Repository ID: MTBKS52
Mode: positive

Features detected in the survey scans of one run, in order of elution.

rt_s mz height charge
817 141.982 3.2e1 -
817 291.596 2.6e1 -
817 580.163 2.3e1 -
817 492.131 1.4e1 -
817 448.227 5.1e1 -
818 917.422 5.5e1 -
818 113.967 1.9e1 -
818 491.135 4.8e1 -
818 101.075 2.5e1 -
819 691.391 2.1e1 -
819 435.224 5.2e1 -
819 939.418 1.5e1 -
820 893.422 2.2e1 -
820 869.407 1.9e1 -
820 457.203 6.8e1 -
820 483.232 6.4e1 -
820 140.999 3.6e1 -
820 615.350 1.9e1 -
821 145.955 1.6e1 -
821 139.988 5.9e1 -
821 600.381 2.9e1 -
822 111.523 4.9e1 -
822 143.961 4.2e1 -
822 110.022 1.6e1 -
822 186.976 3.1e1 -
823 112.520 3.3e1 -
823 493.135 3.0e1 -
823 419.235 2.3e1 -
824 263.226 7.2e1 1
824 101.078 2.2e1 -
824 140.995 3.4e1 -
824 376.297 2.1e1 -
825 607.219 3.6e1 -
825 141.986 3.3e1 -
825 115.972 2.7e1 -
825 482.291 2.6e1 -
825 155.011 1.8e1 -
825 616.364 1.6e1 -
826 545.340 3.1e1 -
827 617.367 1.8e1 -
